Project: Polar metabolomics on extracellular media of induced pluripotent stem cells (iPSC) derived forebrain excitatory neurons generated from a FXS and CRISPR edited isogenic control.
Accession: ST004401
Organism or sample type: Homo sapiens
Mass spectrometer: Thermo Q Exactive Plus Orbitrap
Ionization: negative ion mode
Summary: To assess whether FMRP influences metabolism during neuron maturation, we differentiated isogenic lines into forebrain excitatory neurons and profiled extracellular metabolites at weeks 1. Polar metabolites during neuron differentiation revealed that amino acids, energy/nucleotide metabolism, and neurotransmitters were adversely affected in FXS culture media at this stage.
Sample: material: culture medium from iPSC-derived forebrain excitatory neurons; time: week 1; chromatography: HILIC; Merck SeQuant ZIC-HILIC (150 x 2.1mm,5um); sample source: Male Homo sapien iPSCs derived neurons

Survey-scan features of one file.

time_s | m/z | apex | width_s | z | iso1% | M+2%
186 | 140.071 | 4.2e4 | 9 | - | - | -
186 | 85.998 | 4.1e4 | 6 | - | - | -
186 | 181.072 | 4.0e4 | 6 | - | - | -
186 | 226.092 | 4.5e4 | 10 | - | - | -
187 | 196.062 | 2.7e5 | 186 | - | - | -
187 | 187.081 | 9.5e4 | 79 | - | - | -
187 | 131.060 | 6.8e4 | 11 | - | - | -
187 | 151.070 | 6.3e4 | 9 | - | - | -
187 | 188.082 | 6.1e4 | 32 | - | - | -
187 | 110.071 | 5.4e4 | 9 | - | - | -
187 | 217.109 | 4.8e4 | 6 | - | - | -
187 | 206.068 | 3.9e4 | 7 | - | - | -
187 | 140.107 | 3.7e4 | 6 | - | - | -
187 | 472.151 | 3.1e4 | 13 | - | - | -
189 | 176.046 | 1.5e5 | 168 | - | - | -
189 | 189.089 | 7.4e4 | 56 | - | - | -
189 | 170.072 | 7.4e4 | 14 | - | - | -
189 | 174.041 | 6.6e4 | 14 | - | - | -
189 | 180.041 | 6.2e4 | 29 | - | - | -
189 | 141.020 | 6.2e4 | 10 | - | - | -
189 | 174.030 | 5.7e4 | 13 | - | - | -
189 | 173.065 | 5.5e4 | 9 | - | - | -
189 | 257.079 | 4.8e4 | 9 | - | - | -
189 | 221.068 | 4.1e4 | 13 | - | - | -
189 | 241.072 | 3.9e4 | 29 | - | - | -
189 | 297.111 | 3.5e4 | 4 | - | - | -
189 | 300.122 | 3.0e4 | 4 | - | - | -
190 | 160.070 | 1.0e5 | 144 | - | - | -
190 | 93.019 | 7.6e4 | 97 | - | - | -
190 | 165.018 | 5.4e4 | 9 | - | - | -
190 | 143.070 | 4.8e4 | 23 | - | - | -
190 | 192.041 | 4.3e4 | 7 | - | - | -
190 | 164.020 | 4.1e4 | 14 | - | - | -
190 | 397.832 | 2.9e4 | 4 | - | - | -
191 | 79.956 | 1.5e5 | 11 | - | - | -
191 | 162.041 | 5.1e4 | 32 | - | - | -
191 | 535.111 | 4.2e4 | 13 | - | - | -
191 | 208.062 | 3.5e4 | 6 | - | - | -
193 | 126.929 | 9.9e4 | 4 | - | - | -
193 | 136.990 | 5.7e4 | 27 | - | - | -
193 | 128.071 | 4.5e4 | 7 | - | - | -
193 | 262.095 | 3.3e4 | 7 | - | - | -
194 | 176.020 | 2.5e5 | 17 | - | - | -
194 | 752.144 | 1.7e5 | 14 | 1 | 50 | -
194 | 534.107 | 1.6e5 | 11 | - | - | -
194 | 130.050 | 3.5e4 | 6 | - | - | -
195 | 367.028 | 3.1e4 | 17 | - | - | -
196 | 128.938 | 9.0e4 | 7 | - | - | -
196 | 398.109 | 8.1e4 | 9 | - | - | -
196 | 248.115 | 3.1e4 | 4 | - | - | -
197 | 128.926 | 1.6e5 | 6 | - | - | -
197 | 137.007 | 5.4e4 | 17 | - | - | -
197 | 151.039 | 4.7e4 | 6 | - | - | -
197 | 140.107 | 4.4e4 | 7 | - | - | -
197 | 216.052 | 4.3e4 | 11 | - | - | -
197 | 352.041 | 9.7e4 | 20 | - | - | -
199 | 83.948 | 1.4e5 | 11 | - | - | -
199 | 128.885 | 5.6e4 | 9 | - | - | -
199 | 774.126 | 5.4e4 | 14 | - | - | -
199 | 282.252 | 3.0e4 | 17 | - | - | -
199 | 564.137 | 3.2e4 | 20 | 1 | 28 | -
200 | 128.927 | 1.5e5 | 9 | - | - | -
200 | 135.970 | 1.3e5 | 176 | - | - | -
200 | 100.003 | 8.6e4 | 131 | - | - | -
200 | 171.102 | 5.8e4 | 9 | - | - | -
200 | 139.014 | 5.5e4 | 6 | - | - | -
200 | 70.945 | 5.3e4 | 10 | - | - | -
200 | 72.942 | 5.1e4 | 9 | - | - | -
200 | 326.188 | 3.9e4 | 147 | - | - | -
202 | 72.992 | 7.6e4 | 71 | - | - | -
202 | 126.980 | 6.5e4 | 11 | - | - | -
202 | 258.135 | 5.5e4 | 17 | - | - | -
202 | 125.071 | 5.4e4 | 33 | - | - | -
202 | 111.008 | 5.0e4 | 6 | - | - | -
202 | 248.973 | 4.6e4 | 7 | - | - | -
202 | 119.048 | 3.9e4 | 6 | - | - | -
202 | 311.114 | 3.4e4 | 10 | - | - | -
203 | 375.031 | 8.7e4 | 22 | 1 | 33 | -
203 | 194.905 | 5.8e4 | 26 | - | - | -
203 | 242.566 | 4.0e4 | 17 | - | - | -
204 | 170.081 | 2.1e5 | 23 | - | - | -
204 | 136.998 | 5.8e4 | 32 | - | - | -
204 | 166.017 | 5.7e4 | 22 | - | - | -
204 | 189.096 | 4.6e4 | 14 | - | - | -
204 | 157.086 | 4.4e4 | 10 | - | - | -
204 | 136.990 | 3.9e4 | 12 | - | - | -
206 | 238.085 | 6.3e4 | 95 | - | - | -
206 | 174.086 | 3.9e4 | 6 | - | - | -
206 | 103.029 | 3.1e4 | 6 | - | - | -
207 | 120.032 | 5.0e4 | 24 | - | - | -
207 | 201.041 | 4.7e4 | 12 | - | - | -
207 | 167.045 | 4.1e4 | 9 | - | - | -
207 | 163.025 | 3.8e4 | 6 | - | - | -
209 | 141.020 | 7.1e4 | 10 | - | - | -
209 | 216.052 | 6.0e4 | 6 | - | - | -
209 | 126.091 | 5.2e4 | 22 | - | - | -
209 | 173.065 | 4.8e4 | 12 | - | - | -
209 | 228.100 | 4.7e4 | 4 | - | - | -
209 | 174.030 | 4.7e4 | 23 | - | - | -
209 | 184.097 | 4.5e4 | 6 | - | - | -
209 | 140.107 | 4.0e4 | 9 | - | - | -
209 | 233.068 | 4.0e4 | 4 | - | - | -
209 | 192.041 | 3.7e4 | 12 | - | - | -
209 | 85.998 | 3.6e4 | 7 | - | - | -
209 | 154.025 | 3.2e4 | 6 | - | - | -
210 | 199.081 | 5.3e4 | 7 | - | - | -
210 | 151.070 | 5.2e4 | 14 | - | - | -
210 | 111.044 | 4.3e4 | 10 | - | - | -
210 | 206.068 | 3.8e4 | 12 | - | - | -
212 | 99.007 | 4.7e4 | 22 | - | - | -
212 | 171.102 | 4.7e4 | 13 | - | - | -
212 | 171.030 | 3.8e4 | 16 | - | - | -
213 | 79.029 | 1.2e5 | 35 | - | - | -
213 | 100.998 | 1.2e5 | 23 | - | - | -
213 | 94.040 | 1.1e5 | 134 | - | - | -
213 | 109.003 | 7.7e4 | 32 | - | - | -
213 | 76.987 | 6.8e4 | 35 | - | - | -
213 | 182.056 | 6.0e4 | 14 | - | - | -
213 | 72.008 | 5.9e4 | 62 | - | - | -
213 | 155.045 | 5.9e4 | 56 | - | - | -
213 | 127.014 | 5.5e4 | 23 | - | - | -
213 | 192.077 | 5.2e4 | 12 | - | - | -
213 | 124.059 | 4.8e4 | 20 | - | - | -
213 | 99.055 | 4.7e4 | 9 | - | - | -
213 | 192.088 | 4.5e4 | 9 | - | - | -
213 | 112.003 | 4.3e4 | 10 | - | - | -
213 | 217.109 | 4.2e4 | 12 | - | - | -
215 | 167.057 | 1.2e5 | 190 | - | - | -
215 | 189.041 | 9.1e4 | 115 | - | - | -
215 | 106.044 | 8.2e4 | 23 | - | - | -
215 | 139.061 | 4.8e4 | 7 | - | - | -
215 | 175.025 | 4.7e4 | 13 | - | - | -
215 | 220.101 | 3.4e4 | 10 | - | - | -
215 | 188.046 | 3.3e4 | 6 | - | - | -
217 | 180.041 | 5.8e4 | 53 | - | - | -
217 | 94.037 | 4.5e4 | 7 | - | - | -
219 | 238.109 | 1.1e5 | 94 | - | - | -
219 | 164.021 | 4.7e4 | 13 | - | - | -
219 | 220.101 | 4.0e4 | 4 | - | - | -
220 | 123.019 | 2.3e5 | 167 | - | - | -
220 | 146.054 | 2.3e5 | 156 | - | - | -
220 | 211.073 | 1.9e5 | 169 | - | - | -
220 | 162.030 | 1.5e5 | 184 | - | - | -
220 | 227.104 | 1.4e5 | 34 | - | - | -
220 | 179.057 | 1.2e5 | 134 | - | - | -
220 | 97.003 | 1.1e5 | 53 | - | - | -
220 | 149.082 | 9.2e4 | 36 | - | - | -
220 | 215.068 | 8.4e4 | 25 | - | - | -
220 | 131.060 | 8.0e4 | 93 | - | - | -
220 | 176.065 | 7.7e4 | 52 | - | - | -
220 | 186.041 | 7.7e4 | 33 | - | - | -
220 | 176.093 | 6.7e4 | 54 | - | - | -
220 | 139.061 | 6.7e4 | 35 | - | - | -
220 | 120.032 | 6.1e4 | 14 | - | - | -
220 | 107.060 | 5.9e4 | 25 | - | - | -
220 | 152.082 | 5.8e4 | 32 | - | - | -
220 | 162.041 | 5.7e4 | 27 | - | - | -
220 | 270.111 | 5.5e4 | 14 | - | - | -
220 | 163.025 | 5.3e4 | 7 | - | - | -
220 | 250.085 | 5.3e4 | 12 | - | - | -
220 | 190.081 | 5.1e4 | 20 | - | - | -
220 | 184.097 | 4.8e4 | 6 | - | - | -
220 | 174.086 | 4.8e4 | 10 | - | - | -
220 | 285.111 | 4.7e4 | 7 | - | - | -
220 | 221.068 | 4.6e4 | 4 | - | - | -
220 | 151.014 | 4.4e4 | 7 | - | - | -
220 | 211.082 | 4.3e4 | 10 | - | - | -
220 | 228.100 | 4.0e4 | 4 | - | - | -
220 | 178.025 | 3.5e4 | 7 | - | - | -
220 | 145.039 | 3.5e4 | 7 | - | - | -
220 | 269.080 | 3.5e4 | 7 | - | - | -
220 | 224.069 | 3.3e4 | 4 | - | - | -
220 | 253.104 | 2.9e4 | 4 | - | - | -
222 | 129.018 | 9.7e4 | 138 | - | - | -
222 | 95.979 | 4.8e4 | 22 | - | - | -
222 | 283.131 | 3.4e4 | 12 | - | - | -
223 | 203.001 | 3.9e4 | 7 | - | - | -
223 | 248.973 | 3.5e4 | 6 | - | - | -
225 | 143.070 | 4.2e4 | 17 | - | - | -
225 | 173.065 | 4.2e4 | 10 | - | - | -
225 | 214.092 | 4.1e4 | 12 | - | - | -
225 | 128.071 | 4.0e4 | 6 | - | - | -
225 | 245.116 | 3.7e4 | 23 | - | - | -
225 | 119.975 | 3.2e4 | 6 | - | - | -
226 | 124.014 | 5.9e4 | 59 | - | - | -
226 | 192.077 | 4.8e4 | 9 | - | - | -
226 | 163.050 | 4.3e4 | 7 | - | - | -
228 | 133.991 | 2.6e5 | 16 | - | - | -
228 | 228.932 | 9.7e4 | 75 | - | - | -
228 | 188.082 | 6.2e4 | 14 | - | - | -
228 | 151.070 | 5.9e4 | 39 | - | - | -
228 | 150.041 | 4.5e4 | 17 | - | - | -
228 | 221.068 | 3.9e4 | 6 | - | - | -
228 | 188.939 | 3.6e4 | 7 | - | - | -
228 | 222.099 | 3.0e4 | 4 | - | - | -
228 | 235.083 | 2.9e4 | 4 | - | - | -
229 | 122.060 | 5.8e4 | 10 | - | - | -
229 | 79.956 | 5.8e4 | 23 | - | - | -
229 | 139.006 | 3.8e4 | 9 | - | - | -
230 | 263.077 | 6.8e4 | 25 | - | - | -
